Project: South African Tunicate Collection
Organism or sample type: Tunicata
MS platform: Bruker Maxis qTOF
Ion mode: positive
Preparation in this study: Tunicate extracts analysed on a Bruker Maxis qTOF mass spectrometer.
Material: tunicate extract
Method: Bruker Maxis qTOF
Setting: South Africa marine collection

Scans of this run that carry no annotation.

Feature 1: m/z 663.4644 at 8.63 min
mz:131.085 ab:9.03
mz:184.074 ab:47.88
mz:194.119 ab:14.15
mz:276.122 ab:9.80
mz:296.340 ab:10.12
mz:297.241 ab:13.28
mz:307.264 ab:17.52
mz:311.255 ab:49.83
mz:312.262 ab:15.34
mz:337.106 ab:7.84
mz:377.231 ab:9.80
mz:385.150 ab:7.84
mz:388.246 ab:89.11
mz:647.404 ab:8.05
mz:660.481 ab:8.70
mz:661.366 ab:11.54
mz:661.477 ab:9.03
mz:663.465 ab:100.00

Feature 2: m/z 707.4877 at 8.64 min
mz:184.075 ab:22.49
mz:185.074 ab:10.84
mz:327.169 ab:8.31
mz:337.107 ab:12.57
mz:340.360 ab:15.45
mz:341.264 ab:13.49
mz:344.352 ab:7.15
mz:361.048 ab:7.27
mz:361.312 ab:7.50
mz:368.252 ab:7.50
mz:388.248 ab:14.54
mz:389.253 ab:8.65
mz:390.747 ab:7.04
mz:397.227 ab:9.92
mz:399.223 ab:8.31
mz:704.550 ab:9.23
mz:705.485 ab:9.46
mz:707.492 ab:100.00

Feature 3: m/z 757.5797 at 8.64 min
mz:158.099 ab:5.55
mz:184.073 ab:100.00
mz:257.172 ab:5.55
mz:311.260 ab:7.91
mz:338.106 ab:7.45
mz:350.216 ab:6.09
mz:388.245 ab:35.08
mz:389.249 ab:22.28
mz:389.298 ab:8.00
mz:390.262 ab:6.09
mz:397.239 ab:6.82
mz:413.267 ab:6.46
mz:459.251 ab:7.64
mz:467.279 ab:7.64
mz:469.228 ab:6.18
mz:474.279 ab:11.00
mz:753.527 ab:6.54
mz:757.582 ab:34.64

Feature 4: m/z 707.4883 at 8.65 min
mz:161.138 ab:7.02
mz:184.074 ab:12.88
mz:185.078 ab:6.60
mz:207.054 ab:5.20
mz:322.354 ab:8.42
mz:326.342 ab:6.36
mz:338.338 ab:6.11
mz:340.355 ab:16.60
mz:341.268 ab:5.94
mz:344.358 ab:10.49
mz:388.245 ab:34.03
mz:397.230 ab:8.75
mz:421.246 ab:6.03
mz:594.351 ab:5.94
mz:671.383 ab:6.27
mz:704.399 ab:7.76
mz:704.484 ab:8.26
mz:707.491 ab:100.00

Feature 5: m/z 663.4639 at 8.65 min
mz:184.074 ab:48.75
mz:276.127 ab:21.23
mz:300.228 ab:8.98
mz:306.167 ab:6.69
mz:311.255 ab:20.26
mz:312.258 ab:8.89
mz:355.273 ab:7.17
mz:368.246 ab:7.55
mz:376.241 ab:6.50
mz:378.239 ab:8.12
mz:384.221 ab:6.50
mz:388.247 ab:100.00
mz:389.249 ab:26.49
mz:490.234 ab:6.69
mz:542.353 ab:7.65
mz:603.369 ab:6.60
mz:661.432 ab:12.90
mz:663.466 ab:74.66

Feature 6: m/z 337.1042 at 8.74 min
mz:173.143 ab:5.37
mz:282.229 ab:6.49
mz:289.248 ab:8.29
mz:293.174 ab:7.06
mz:306.209 ab:6.49
mz:308.297 ab:6.49
mz:308.796 ab:6.49
mz:317.282 ab:9.63
mz:319.267 ab:7.84
mz:319.296 ab:8.40
mz:321.236 ab:5.60
mz:322.301 ab:5.82
mz:322.347 ab:38.96
mz:335.173 ab:6.95
mz:335.217 ab:8.73
mz:335.256 ab:5.71
mz:335.292 ab:19.26
mz:337.105 ab:100.00

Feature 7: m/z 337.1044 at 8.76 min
mz:52.970 ab:7.09
mz:121.101 ab:5.00
mz:134.088 ab:4.38
mz:139.119 ab:6.57
mz:148.113 ab:5.94
mz:281.246 ab:6.77
mz:293.247 ab:4.07
mz:319.249 ab:4.38
mz:320.284 ab:4.28
mz:320.336 ab:5.00
mz:322.349 ab:26.68
mz:334.330 ab:7.71
mz:335.186 ab:4.80
mz:335.228 ab:4.48
mz:335.260 ab:4.28
mz:335.337 ab:7.92
mz:337.104 ab:100.00

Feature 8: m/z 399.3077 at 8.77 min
mz:137.041 ab:5.37
mz:151.049 ab:4.96
mz:159.130 ab:5.29
mz:184.069 ab:6.45
mz:197.134 ab:4.38
mz:274.122 ab:6.37
mz:311.288 ab:4.46
mz:323.202 ab:5.29
mz:338.199 ab:6.03
mz:350.313 ab:4.96
mz:374.283 ab:4.79
mz:380.224 ab:5.21
mz:380.306 ab:8.59
mz:397.122 ab:5.29
mz:397.250 ab:6.53
mz:397.303 ab:11.41
mz:397.399 ab:6.12
mz:399.309 ab:100.00

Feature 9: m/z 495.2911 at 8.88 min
mz:123.080 ab:10.00
mz:153.126 ab:10.27
mz:177.118 ab:8.00
mz:179.067 ab:9.47
mz:184.074 ab:13.87
mz:190.158 ab:9.33
mz:225.080 ab:8.94
mz:251.084 ab:9.06
mz:259.204 ab:63.18
mz:260.210 ab:20.53
mz:261.110 ab:10.93
mz:261.225 ab:9.60
mz:263.193 ab:10.53
mz:311.257 ab:9.47
mz:312.266 ab:8.14
mz:381.276 ab:8.67
mz:493.277 ab:33.20
mz:495.295 ab:100.00

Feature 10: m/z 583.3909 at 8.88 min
mz:121.109 ab:7.38
mz:144.070 ab:6.94
mz:184.077 ab:7.38
mz:211.098 ab:8.59
mz:216.193 ab:6.61
mz:244.169 ab:7.60
mz:311.257 ab:18.18
mz:327.246 ab:8.81
mz:331.728 ab:9.47
mz:333.182 ab:8.26
mz:345.332 ab:7.05
mz:384.210 ab:6.72
mz:520.335 ab:8.48
mz:580.400 ab:10.24
mz:580.469 ab:11.90
mz:581.327 ab:18.18
mz:581.410 ab:15.97
mz:583.390 ab:100.00

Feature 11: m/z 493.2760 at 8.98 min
mz:111.079 ab:3.23
mz:133.070 ab:3.59
mz:139.075 ab:3.19
mz:167.069 ab:4.03
mz:185.081 ab:8.43
mz:237.221 ab:16.75
mz:238.226 ab:4.58
mz:259.204 ab:100.00
mz:260.209 ab:13.78
mz:277.212 ab:7.99
mz:493.279 ab:30.25

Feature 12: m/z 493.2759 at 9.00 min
mz:121.065 ab:3.10
mz:137.057 ab:3.10
mz:139.075 ab:3.20
mz:159.082 ab:3.50
mz:167.068 ab:4.48
mz:237.222 ab:45.09
mz:238.226 ab:10.64
mz:239.223 ab:4.04
mz:256.266 ab:3.17
mz:257.186 ab:3.02
mz:259.204 ab:100.00
mz:260.209 ab:24.01
mz:277.212 ab:8.64
mz:301.173 ab:4.41
mz:311.255 ab:3.28
mz:493.276 ab:29.00

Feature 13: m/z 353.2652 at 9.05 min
mz:117.070 ab:12.35
mz:149.134 ab:9.05
mz:197.005 ab:9.63
mz:248.159 ab:8.33
mz:313.291 ab:38.09
mz:314.297 ab:14.51
mz:328.256 ab:8.33
mz:331.301 ab:46.41
mz:331.934 ab:8.33
mz:334.734 ab:8.76
mz:335.300 ab:8.33
mz:336.302 ab:9.77
mz:336.364 ab:25.00
mz:337.370 ab:10.78
mz:338.343 ab:100.00
mz:351.207 ab:7.76
mz:351.241 ab:11.49
mz:353.269 ab:40.38

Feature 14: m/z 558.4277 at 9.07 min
mz:169.105 ab:8.94
mz:175.150 ab:9.27
mz:201.124 ab:10.58
mz:237.225 ab:8.51
mz:263.180 ab:8.40
mz:266.147 ab:6.98
mz:300.238 ab:12.43
mz:307.260 ab:9.70
mz:311.264 ab:8.18
mz:319.224 ab:8.29
mz:321.244 ab:9.38
mz:322.287 ab:7.53
mz:323.263 ab:6.98
mz:324.277 ab:9.27
mz:336.262 ab:8.18
mz:547.431 ab:8.07
mz:556.414 ab:44.92
mz:558.432 ab:100.00

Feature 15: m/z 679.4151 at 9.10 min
mz:145.092 ab:4.02
mz:184.073 ab:14.17
mz:267.126 ab:4.28
mz:338.104 ab:4.41
mz:339.144 ab:3.96
mz:341.183 ab:4.72
mz:353.272 ab:14.94
mz:365.145 ab:5.62
mz:440.343 ab:6.58
mz:487.280 ab:5.17
mz:551.431 ab:4.02
mz:598.404 ab:5.30
mz:638.823 ab:4.02
mz:675.418 ab:4.60
mz:676.393 ab:7.54
mz:677.403 ab:5.55
mz:677.480 ab:13.16
mz:679.417 ab:100.00

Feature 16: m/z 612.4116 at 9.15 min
mz:65.034 ab:5.93
mz:184.073 ab:6.29
mz:301.146 ab:5.74
mz:313.223 ab:7.11
mz:329.251 ab:8.29
mz:333.170 ab:6.93
mz:335.293 ab:6.74
mz:337.105 ab:12.12
mz:389.274 ab:6.02
mz:552.856 ab:6.11
mz:579.486 ab:12.85
mz:609.356 ab:11.67
mz:609.436 ab:7.39
mz:609.883 ab:7.66
mz:610.366 ab:10.12
mz:610.438 ab:13.95
mz:610.539 ab:6.93
mz:612.412 ab:100.00

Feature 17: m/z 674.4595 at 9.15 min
mz:184.072 ab:43.12
mz:267.122 ab:100.00
mz:268.127 ab:29.91
mz:323.186 ab:58.01
mz:324.183 ab:27.12
mz:333.165 ab:21.28
mz:365.130 ab:17.10
mz:415.172 ab:22.95
mz:421.257 ab:20.17
mz:471.241 ab:31.71
mz:489.247 ab:37.28
mz:527.300 ab:27.54
mz:528.305 ab:16.27
mz:545.313 ab:65.38
mz:546.315 ab:31.42
mz:601.376 ab:14.33
mz:671.487 ab:13.07
mz:674.466 ab:18.36

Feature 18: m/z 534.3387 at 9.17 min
mz:160.117 ab:3.18
mz:177.088 ab:2.92
mz:185.130 ab:3.89
mz:233.228 ab:4.20
mz:237.218 ab:2.92
mz:249.230 ab:3.36
mz:251.237 ab:34.59
mz:252.239 ab:8.18
mz:253.242 ab:3.76
mz:259.198 ab:4.38
mz:366.153 ab:3.49
mz:422.214 ab:7.03
mz:423.223 ab:5.57
mz:423.350 ab:2.83
mz:478.286 ab:3.54
mz:514.402 ab:4.47
mz:532.414 ab:7.07
mz:534.339 ab:100.00

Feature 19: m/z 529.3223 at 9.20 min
mz:91.057 ab:8.51
mz:119.086 ab:23.07
mz:121.100 ab:8.24
mz:133.067 ab:19.78
mz:157.099 ab:8.11
mz:249.221 ab:16.35
mz:251.237 ab:100.00
mz:252.243 ab:16.76
mz:277.212 ab:9.89
mz:282.279 ab:9.89
mz:334.150 ab:10.16
mz:458.821 ab:9.06
mz:463.348 ab:11.26
mz:484.374 ab:9.48
mz:500.713 ab:8.51
mz:522.368 ab:9.20
mz:527.445 ab:15.25
mz:529.328 ab:36.40

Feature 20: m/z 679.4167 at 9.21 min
mz:153.057 ab:1.16
mz:171.066 ab:0.97
mz:184.075 ab:2.78
mz:219.175 ab:2.81
mz:227.129 ab:2.40
mz:267.121 ab:1.69
mz:301.175 ab:1.31
mz:323.184 ab:2.16
mz:337.106 ab:0.83
mz:348.194 ab:1.04
mz:401.227 ab:0.86
mz:421.255 ab:1.87
mz:472.245 ab:0.86
mz:529.314 ab:1.23
mz:546.308 ab:1.00
mz:547.312 ab:1.11
mz:676.410 ab:2.29
mz:679.418 ab:100.00

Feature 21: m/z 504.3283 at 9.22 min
mz:133.064 ab:19.93
mz:151.077 ab:23.03
mz:161.062 ab:15.75
mz:161.096 ab:9.87
mz:179.070 ab:23.54
mz:181.123 ab:13.06
mz:197.082 ab:33.01
mz:205.135 ab:9.67
mz:237.209 ab:8.17
mz:239.094 ab:9.37
mz:251.238 ab:98.58
mz:252.240 ab:17.54
mz:302.247 ab:8.67
mz:313.162 ab:12.46
mz:501.374 ab:27.91
mz:502.315 ab:17.94
mz:502.379 ab:25.22
mz:504.330 ab:100.00

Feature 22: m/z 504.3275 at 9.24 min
mz:125.097 ab:3.27
mz:179.072 ab:3.97
mz:197.081 ab:4.05
mz:251.238 ab:100.00
mz:252.241 ab:35.74
mz:501.372 ab:3.07
mz:502.315 ab:4.57
mz:504.330 ab:24.22

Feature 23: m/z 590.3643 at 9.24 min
mz:137.053 ab:10.38
mz:184.073 ab:15.04
mz:205.087 ab:13.01
mz:223.097 ab:43.68
mz:234.153 ab:16.11
mz:251.237 ab:10.14
mz:280.153 ab:11.82
mz:337.104 ab:18.02
mz:337.233 ab:14.09
mz:337.268 ab:10.86
mz:337.313 ab:10.38
mz:339.187 ab:10.38
mz:340.209 ab:17.19
mz:421.264 ab:12.41
mz:588.356 ab:17.42
mz:588.433 ab:9.55
mz:588.484 ab:15.99
mz:590.367 ab:100.00

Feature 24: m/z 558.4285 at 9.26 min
mz:129.072 ab:5.02
mz:131.085 ab:5.49
mz:155.085 ab:7.59
mz:172.125 ab:5.97
mz:239.187 ab:5.02
mz:251.240 ab:8.40
mz:273.224 ab:5.49
mz:300.230 ab:5.42
mz:307.263 ab:8.07
mz:311.253 ab:9.01
mz:335.222 ab:11.66
mz:382.317 ab:4.34
mz:413.303 ab:4.34
mz:539.471 ab:6.37
mz:540.410 ab:4.54
mz:555.434 ab:5.36
mz:556.416 ab:11.80
mz:558.430 ab:100.00

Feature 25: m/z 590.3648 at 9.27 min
mz:129.068 ab:9.06
mz:177.096 ab:13.93
mz:223.095 ab:22.79
mz:234.148 ab:20.20
mz:235.151 ab:12.04
mz:241.107 ab:12.04
mz:251.241 ab:11.54
mz:280.155 ab:13.83
mz:335.224 ab:11.34
mz:337.222 ab:12.63
mz:339.195 ab:10.55
mz:340.194 ab:10.25
mz:464.305 ab:9.25
mz:530.339 ab:20.30
mz:587.462 ab:22.68
mz:588.351 ab:20.00
mz:588.468 ab:10.25
mz:590.365 ab:100.00

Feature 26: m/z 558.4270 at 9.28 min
mz:91.054 ab:9.69
mz:105.068 ab:8.09
mz:107.085 ab:11.79
mz:121.100 ab:12.59
mz:131.087 ab:9.09
mz:145.103 ab:8.09
mz:147.116 ab:8.99
mz:149.101 ab:10.89
mz:189.127 ab:7.89
mz:251.238 ab:8.49
mz:273.211 ab:9.89
mz:307.260 ab:7.39
mz:335.219 ab:20.28
mz:336.225 ab:6.89
mz:421.254 ab:7.50
mz:555.452 ab:8.99
mz:556.414 ab:13.89
mz:558.431 ab:100.00

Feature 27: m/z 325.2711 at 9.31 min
mz:87.020 ab:4.42
mz:149.131 ab:4.20
mz:153.173 ab:4.28
mz:191.180 ab:3.76
mz:223.087 ab:4.64
mz:235.181 ab:3.61
mz:268.267 ab:5.31
mz:285.223 ab:7.74
mz:285.281 ab:12.82
mz:303.287 ab:6.19
mz:305.273 ab:3.46
mz:307.219 ab:4.20
mz:308.269 ab:5.45
mz:309.278 ab:2.95
mz:310.355 ab:6.41
mz:323.249 ab:3.17
mz:323.287 ab:4.13
mz:325.272 ab:100.00

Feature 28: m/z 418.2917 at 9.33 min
mz:126.061 ab:4.82
mz:135.045 ab:3.96
mz:153.056 ab:5.94
mz:163.105 ab:4.36
mz:171.065 ab:10.36
mz:181.121 ab:3.89
mz:184.074 ab:6.60
mz:215.088 ab:3.89
mz:220.105 ab:4.62
mz:227.132 ab:11.35
mz:228.129 ab:4.22
mz:234.112 ab:4.22
mz:236.134 ab:4.62
mz:339.247 ab:4.49
mz:383.327 ab:4.55
mz:399.330 ab:8.51
mz:416.275 ab:13.27
mz:418.293 ab:100.00

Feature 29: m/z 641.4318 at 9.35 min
mz:184.074 ab:10.51
mz:215.145 ab:9.19
mz:251.236 ab:7.88
mz:325.271 ab:21.28
mz:326.270 ab:22.33
mz:329.242 ab:6.74
mz:331.260 ab:7.62
mz:333.168 ab:38.01
mz:335.219 ab:74.85
mz:336.222 ab:8.58
mz:366.247 ab:6.83
mz:389.245 ab:8.23
mz:505.311 ab:9.28
mz:621.480 ab:7.18
mz:630.931 ab:8.23
mz:638.484 ab:13.57
mz:639.479 ab:24.95
mz:641.432 ab:100.00

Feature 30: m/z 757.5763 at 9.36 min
mz:118.910 ab:3.68
mz:124.999 ab:4.94
mz:157.069 ab:3.80
mz:184.074 ab:100.00
mz:185.077 ab:10.73
mz:334.246 ab:3.80
mz:335.220 ab:8.80
mz:336.229 ab:3.68
mz:361.255 ab:4.10
mz:418.291 ab:5.24
mz:421.260 ab:4.82
mz:459.379 ab:3.92
mz:478.299 ab:3.68
mz:576.503 ab:13.99
mz:577.488 ab:6.15
mz:738.554 ab:13.75
mz:754.541 ab:4.10
mz:757.579 ab:23.63

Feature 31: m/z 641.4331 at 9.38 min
mz:311.161 ab:7.29
mz:325.270 ab:9.27
mz:329.236 ab:7.38
mz:331.159 ab:8.51
mz:333.165 ab:22.80
mz:334.166 ab:7.00
mz:335.224 ab:34.91
mz:351.244 ab:7.76
mz:447.294 ab:12.11
mz:505.337 ab:6.81
mz:623.518 ab:7.86
mz:630.948 ab:11.07
mz:631.439 ab:7.57
mz:638.401 ab:8.14
mz:638.476 ab:15.33
mz:639.422 ab:6.72
mz:639.487 ab:24.69
mz:641.433 ab:100.00

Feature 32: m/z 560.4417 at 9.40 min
mz:156.096 ab:8.58
mz:159.113 ab:12.88
mz:184.074 ab:10.02
mz:227.179 ab:16.88
mz:255.223 ab:11.87
mz:301.244 ab:11.44
mz:336.261 ab:9.30
mz:337.094 ab:9.58
mz:375.766 ab:10.30
mz:391.264 ab:14.16
mz:409.483 ab:8.87
mz:447.328 ab:11.16
mz:473.345 ab:9.73
mz:545.464 ab:9.01
mz:552.912 ab:10.44
mz:554.850 ab:11.87
mz:558.429 ab:87.55
mz:560.445 ab:100.00

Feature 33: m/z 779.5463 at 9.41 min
mz:111.107 ab:5.12
mz:125.002 ab:6.16
mz:184.073 ab:100.00
mz:185.074 ab:6.68
mz:196.071 ab:5.38
mz:280.115 ab:5.55
mz:314.177 ab:5.64
mz:337.097 ab:6.25
mz:367.351 ab:5.04
mz:387.311 ab:7.03
mz:416.268 ab:5.21
mz:504.329 ab:11.29
mz:721.499 ab:5.38
mz:776.471 ab:9.11
mz:776.530 ab:7.55
mz:777.553 ab:5.64
mz:777.634 ab:8.94
mz:779.545 ab:57.13

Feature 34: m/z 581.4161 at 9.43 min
mz:145.105 ab:26.34
mz:159.114 ab:31.10
mz:184.075 ab:39.21
mz:188.140 ab:27.74
mz:223.145 ab:27.46
mz:311.158 ab:36.41
mz:325.209 ab:29.97
mz:326.248 ab:48.47
mz:334.253 ab:48.76
mz:339.228 ab:53.79
mz:367.224 ab:64.97
mz:368.224 ab:27.74
mz:409.270 ab:30.54
mz:421.255 ab:100.00
mz:521.393 ab:66.67
mz:522.400 ab:45.11
mz:579.428 ab:90.51
mz:579.488 ab:47.06

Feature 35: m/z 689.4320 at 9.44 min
mz:184.075 ab:59.81
mz:185.133 ab:19.03
mz:298.171 ab:15.86
mz:306.171 ab:19.03
mz:379.219 ab:15.43
mz:418.292 ab:17.76
mz:419.305 ab:15.22
mz:495.295 ab:18.18
mz:514.323 ab:21.35
mz:549.495 ab:21.98
mz:607.440 ab:17.13
mz:629.418 ab:19.03
mz:630.409 ab:19.24
mz:672.480 ab:17.13
mz:686.542 ab:21.57
mz:687.419 ab:15.22
mz:687.501 ab:15.22
mz:689.438 ab:100.00

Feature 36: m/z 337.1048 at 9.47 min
mz:133.072 ab:5.32
mz:137.094 ab:5.00
mz:147.092 ab:18.09
mz:149.025 ab:6.06
mz:149.105 ab:10.74
mz:149.130 ab:5.53
mz:188.141 ab:6.27
mz:215.159 ab:5.00
mz:224.132 ab:6.49
mz:255.873 ab:4.90
mz:268.198 ab:6.06
mz:274.263 ab:5.11
mz:296.293 ab:12.98
mz:321.328 ab:5.53
mz:335.216 ab:22.97
mz:335.250 ab:12.55
mz:335.304 ab:7.13
mz:337.106 ab:100.00

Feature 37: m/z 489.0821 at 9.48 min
mz:111.116 ab:7.50
mz:149.024 ab:100.00
mz:150.026 ab:12.78
mz:167.036 ab:10.67
mz:184.074 ab:10.55
mz:205.088 ab:9.50
mz:251.237 ab:8.56
mz:299.127 ab:9.61
mz:361.282 ab:10.43
mz:417.022 ab:11.14
mz:419.022 ab:13.48
mz:420.024 ab:7.86
mz:486.380 ab:9.84
mz:486.422 ab:7.97
mz:487.278 ab:9.03
mz:487.314 ab:8.56
mz:487.361 ab:18.52
mz:489.085 ab:28.49

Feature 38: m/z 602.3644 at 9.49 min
mz:184.073 ab:5.79
mz:201.124 ab:5.44
mz:228.140 ab:5.16
mz:239.091 ab:11.06
mz:246.151 ab:15.53
mz:247.135 ab:4.93
mz:274.144 ab:11.06
mz:292.156 ab:16.22
mz:369.235 ab:6.02
mz:370.202 ab:5.84
mz:430.220 ab:6.13
mz:431.229 ab:8.94
mz:521.390 ab:5.39
mz:542.348 ab:9.00
mz:599.479 ab:6.25
mz:600.359 ab:4.93
mz:600.493 ab:11.87
mz:602.366 ab:100.00

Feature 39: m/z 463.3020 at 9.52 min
mz:153.056 ab:5.45
mz:161.057 ab:4.42
mz:184.070 ab:4.33
mz:189.059 ab:5.19
mz:222.108 ab:7.28
mz:225.076 ab:6.49
mz:232.168 ab:4.16
mz:237.215 ab:4.16
mz:246.168 ab:5.37
mz:325.271 ab:4.33
mz:403.317 ab:4.93
mz:420.751 ab:5.28
mz:453.810 ab:4.42
mz:458.326 ab:4.16
mz:461.274 ab:5.37
mz:461.309 ab:4.68
mz:461.352 ab:4.42
mz:463.304 ab:100.00

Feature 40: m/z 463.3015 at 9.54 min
mz:117.074 ab:3.12
mz:133.069 ab:4.20
mz:179.071 ab:4.84
mz:179.146 ab:3.12
mz:184.074 ab:4.14
mz:189.123 ab:2.80
mz:225.075 ab:7.59
mz:243.093 ab:3.66
mz:337.202 ab:6.84
mz:351.297 ab:3.18
mz:355.236 ab:3.50
mz:390.830 ab:3.18
mz:404.764 ab:3.07
mz:444.980 ab:3.34
mz:445.802 ab:3.28
mz:453.834 ab:2.85
mz:456.808 ab:3.34
mz:463.302 ab:100.00

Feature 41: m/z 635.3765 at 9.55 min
mz:184.076 ab:12.32
mz:233.073 ab:10.02
mz:246.152 ab:13.12
mz:351.111 ab:11.91
mz:355.269 ab:10.02
mz:403.211 ab:16.78
mz:408.236 ab:10.15
mz:430.299 ab:10.96
mz:463.231 ab:25.71
mz:515.336 ab:14.48
mz:563.891 ab:9.88
mz:572.396 ab:11.36
mz:575.359 ab:15.83
mz:576.356 ab:11.23
mz:632.415 ab:34.77
mz:633.415 ab:21.66
mz:633.500 ab:15.56
mz:635.379 ab:100.00

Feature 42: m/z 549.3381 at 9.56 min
mz:175.110 ab:4.63
mz:192.066 ab:4.74
mz:216.139 ab:5.03
mz:217.122 ab:9.99
mz:258.148 ab:7.88
mz:276.162 ab:8.83
mz:322.164 ab:4.67
mz:325.092 ab:4.92
mz:336.184 ab:6.42
mz:371.100 ab:4.89
mz:377.196 ab:11.12
mz:378.230 ab:7.40
mz:438.217 ab:6.20
mz:489.315 ab:5.36
mz:546.381 ab:10.61
mz:547.377 ab:7.26
mz:547.431 ab:6.31
mz:549.340 ab:100.00

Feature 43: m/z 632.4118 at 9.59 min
mz:187.075 ab:13.37
mz:205.086 ab:31.25
mz:233.082 ab:25.90
mz:251.090 ab:42.65
mz:269.102 ab:19.93
mz:291.084 ab:11.72
mz:297.214 ab:10.38
mz:329.120 ab:11.51
mz:351.115 ab:10.49
mz:403.212 ab:15.11
mz:430.291 ab:12.23
mz:460.266 ab:34.13
mz:463.227 ab:22.51
mz:515.340 ab:13.05
mz:520.289 ab:12.13
mz:575.352 ab:14.79
mz:630.414 ab:19.02
mz:632.411 ab:100.00

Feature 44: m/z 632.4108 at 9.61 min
mz:189.090 ab:10.31
mz:205.084 ab:18.30
mz:224.100 ab:11.90
mz:251.091 ab:29.71
mz:269.103 ab:21.72
mz:291.087 ab:26.05
mz:329.124 ab:11.82
mz:348.143 ab:12.82
mz:351.105 ab:12.31
mz:403.208 ab:24.79
mz:460.267 ab:17.14
mz:463.231 ab:34.20
mz:572.391 ab:18.38
mz:575.353 ab:32.69
mz:576.354 ab:14.48
mz:629.414 ab:16.72
mz:630.397 ab:39.60
mz:632.412 ab:100.00

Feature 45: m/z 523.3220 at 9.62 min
mz:133.063 ab:14.03
mz:151.074 ab:22.94
mz:161.059 ab:15.33
mz:179.070 ab:17.82
mz:189.057 ab:16.52
mz:207.065 ab:20.58
mz:225.077 ab:97.66
mz:243.085 ab:32.76
mz:264.123 ab:38.67
mz:265.125 ab:14.94
mz:282.134 ab:26.22
mz:355.215 ab:19.92
mz:391.266 ab:14.03
mz:467.340 ab:12.71
mz:520.468 ab:26.34
mz:521.307 ab:17.16
mz:521.379 ab:12.06
mz:523.323 ab:100.00

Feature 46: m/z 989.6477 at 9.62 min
mz:184.075 ab:4.92
mz:438.232 ab:3.41
mz:463.301 ab:6.04
mz:464.311 ab:3.28
mz:489.317 ab:7.54
mz:516.368 ab:3.41
mz:546.374 ab:9.96
mz:547.377 ab:4.57
mz:549.340 ab:100.00
mz:550.345 ab:31.08
mz:551.344 ab:11.86
mz:987.627 ab:3.06

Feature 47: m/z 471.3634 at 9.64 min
mz:95.086 ab:5.13
mz:121.071 ab:5.13
mz:145.104 ab:4.96
mz:152.059 ab:5.31
mz:185.082 ab:4.25
mz:227.235 ab:3.54
mz:263.160 ab:3.72
mz:267.134 ab:7.87
mz:299.139 ab:4.69
mz:331.261 ab:8.76
mz:426.280 ab:6.73
mz:445.311 ab:5.22
mz:447.328 ab:5.13
mz:453.359 ab:3.81
mz:455.348 ab:5.04
mz:455.395 ab:4.07
mz:469.333 ab:3.89
mz:471.364 ab:100.00

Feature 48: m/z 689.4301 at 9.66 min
mz:184.075 ab:17.70
mz:203.109 ab:6.88
mz:272.163 ab:6.45
mz:277.158 ab:13.51
mz:295.157 ab:10.46
mz:300.156 ab:7.76
mz:337.105 ab:9.07
mz:473.303 ab:7.06
mz:495.306 ab:8.02
mz:526.443 ab:7.41
mz:569.388 ab:8.54
mz:570.421 ab:9.59
mz:628.377 ab:10.03
mz:629.415 ab:12.99
mz:630.402 ab:6.54
mz:686.430 ab:6.54
mz:687.505 ab:6.63
mz:689.430 ab:100.00

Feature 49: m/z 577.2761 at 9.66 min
mz:131.089 ab:20.08
mz:152.011 ab:9.20
mz:177.139 ab:10.60
mz:184.075 ab:29.42
mz:187.109 ab:11.85
mz:223.148 ab:19.80
mz:234.118 ab:10.60
mz:301.146 ab:9.63
mz:393.741 ab:9.48
mz:447.143 ab:9.77
mz:521.398 ab:41.02
mz:536.386 ab:46.44
mz:537.393 ab:12.27
mz:559.554 ab:9.48
mz:574.385 ab:11.02
mz:574.458 ab:30.13
mz:575.464 ab:26.22
mz:577.277 ab:100.00

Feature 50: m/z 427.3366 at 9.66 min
mz:139.108 ab:12.14
mz:184.074 ab:6.79
mz:210.139 ab:6.01
mz:233.125 ab:6.14
mz:284.717 ab:7.44
mz:294.976 ab:14.62
mz:295.977 ab:6.14
mz:313.192 ab:6.14
mz:341.863 ab:8.23
mz:386.267 ab:8.62
mz:389.316 ab:7.97
mz:397.343 ab:9.14
mz:407.333 ab:13.96
mz:411.382 ab:8.48
mz:424.283 ab:7.83
mz:424.775 ab:7.44
mz:425.342 ab:7.83
mz:427.338 ab:100.00

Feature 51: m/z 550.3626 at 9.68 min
mz:133.100 ab:16.11
mz:147.080 ab:16.11
mz:184.076 ab:22.75
mz:187.070 ab:18.10
mz:269.101 ab:21.09
mz:276.162 ab:31.56
mz:279.137 ab:15.61
mz:322.162 ab:34.40
mz:323.253 ab:20.27
mz:377.193 ab:23.25
mz:378.225 ab:24.08
mz:379.235 ab:18.10
mz:489.314 ab:25.58
mz:511.380 ab:20.27
mz:547.381 ab:28.23
mz:547.476 ab:13.95
mz:548.451 ab:26.58
mz:550.366 ab:100.00

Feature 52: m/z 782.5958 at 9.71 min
mz:124.999 ab:6.58
mz:168.078 ab:8.94
mz:184.074 ab:100.00
mz:185.074 ab:8.31
mz:271.150 ab:4.57
mz:278.177 ab:4.43
mz:337.106 ab:4.36
mz:379.193 ab:4.78
mz:417.754 ab:4.29
mz:438.201 ab:4.29
mz:548.318 ab:4.78
mz:549.331 ab:5.33
mz:559.366 ab:4.36
mz:588.492 ab:6.37
mz:778.547 ab:7.48
mz:779.535 ab:12.74
mz:780.542 ab:11.63
mz:782.599 ab:23.68

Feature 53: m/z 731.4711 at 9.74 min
mz:155.096 ab:9.97
mz:184.074 ab:100.00
mz:325.271 ab:14.39
mz:386.147 ab:9.69
mz:391.199 ab:10.68
mz:448.321 ab:10.11
mz:480.306 ab:12.25
mz:559.312 ab:10.83
mz:610.837 ab:9.83
mz:641.435 ab:10.97
mz:673.455 ab:9.83
mz:702.544 ab:21.23
mz:714.561 ab:15.81
mz:727.555 ab:12.39
mz:728.528 ab:23.22
mz:729.406 ab:10.97
mz:729.558 ab:11.25
mz:731.476 ab:64.40

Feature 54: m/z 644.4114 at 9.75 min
mz:152.058 ab:10.33
mz:307.082 ab:12.45
mz:328.264 ab:12.30
mz:333.168 ab:12.30
mz:334.661 ab:9.90
mz:337.113 ab:13.29
mz:403.250 ab:12.73
mz:459.302 ab:10.19
mz:472.266 ab:22.91
mz:489.318 ab:10.47
mz:532.286 ab:13.16
mz:584.393 ab:13.01
mz:641.346 ab:12.16
mz:641.508 ab:25.32
mz:642.316 ab:9.76
mz:642.420 ab:31.54
mz:642.508 ab:9.90
mz:644.413 ab:100.00

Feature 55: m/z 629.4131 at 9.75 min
mz:131.089 ab:19.23
mz:169.099 ab:26.03
mz:175.112 ab:19.68
mz:184.072 ab:21.50
mz:266.143 ab:22.85
mz:269.105 ab:23.99
mz:308.154 ab:27.83
mz:337.105 ab:25.34
mz:417.264 ab:19.01
mz:418.280 ab:28.52
mz:460.264 ab:30.76
mz:517.300 ab:25.34
mz:569.390 ab:21.72
mz:609.497 ab:26.25
mz:626.364 ab:39.82
mz:627.448 ab:26.25
mz:627.486 ab:30.32
mz:629.411 ab:100.00

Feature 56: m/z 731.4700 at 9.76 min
mz:135.121 ab:11.11
mz:184.075 ab:100.00
mz:311.183 ab:9.95
mz:337.106 ab:12.41
mz:339.285 ab:28.86
mz:346.166 ab:11.54
mz:391.197 ab:10.25
mz:480.290 ab:13.56
mz:558.302 ab:19.91
mz:618.310 ab:11.11
mz:670.430 ab:24.10
mz:671.452 ab:16.46
mz:728.462 ab:10.97
mz:728.521 ab:11.98
mz:728.572 ab:13.56
mz:728.674 ab:16.59
mz:729.505 ab:14.72
mz:731.472 ab:60.60

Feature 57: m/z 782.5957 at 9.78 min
mz:147.081 ab:4.57
mz:184.073 ab:100.00
mz:184.103 ab:4.82
mz:185.078 ab:11.31
mz:314.241 ab:4.76
mz:362.282 ab:5.50
mz:378.194 ab:4.88
mz:438.214 ab:5.81
mz:502.293 ab:7.17
mz:551.328 ab:4.39
mz:604.552 ab:4.33
mz:766.591 ab:4.39
mz:778.530 ab:7.23
mz:778.642 ab:5.93
mz:779.536 ab:10.26
mz:779.626 ab:5.32
mz:780.540 ab:5.32
mz:782.603 ab:25.59

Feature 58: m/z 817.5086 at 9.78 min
mz:184.073 ab:100.00
mz:185.078 ab:8.66
mz:300.294 ab:6.74
mz:326.173 ab:5.50
mz:337.103 ab:7.41
mz:365.144 ab:9.24
mz:507.271 ab:5.33
mz:536.325 ab:6.58
mz:554.344 ab:5.58
mz:563.497 ab:5.33
mz:697.457 ab:5.99
mz:756.463 ab:6.33
mz:757.491 ab:7.41
mz:767.559 ab:5.66
mz:813.552 ab:5.41
mz:814.523 ab:6.08
mz:815.547 ab:10.74
mz:817.507 ab:23.14

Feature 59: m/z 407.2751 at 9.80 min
mz:107.055 ab:5.04
mz:139.108 ab:4.65
mz:143.055 ab:5.04
mz:157.110 ab:4.57
mz:183.031 ab:6.30
mz:183.114 ab:5.04
mz:184.071 ab:7.96
mz:198.140 ab:5.04
mz:211.151 ab:8.28
mz:360.322 ab:5.36
mz:369.351 ab:4.81
mz:391.335 ab:28.83
mz:398.939 ab:4.97
mz:404.318 ab:5.28
mz:405.248 ab:4.73
mz:405.294 ab:6.93
mz:405.332 ab:12.29
mz:407.277 ab:100.00

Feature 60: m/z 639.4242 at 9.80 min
mz:163.115 ab:18.15
mz:219.175 ab:98.88
mz:220.177 ab:12.98
mz:228.143 ab:9.68
mz:274.147 ab:13.42
mz:303.142 ab:15.52
mz:320.149 ab:11.77
mz:325.093 ab:9.02
mz:340.188 ab:8.25
mz:472.273 ab:11.22
mz:584.392 ab:15.08
mz:611.379 ab:9.79
mz:632.400 ab:8.69
mz:636.407 ab:41.04
mz:637.402 ab:12.87
mz:637.468 ab:13.31
mz:637.505 ab:10.23
mz:639.424 ab:100.00
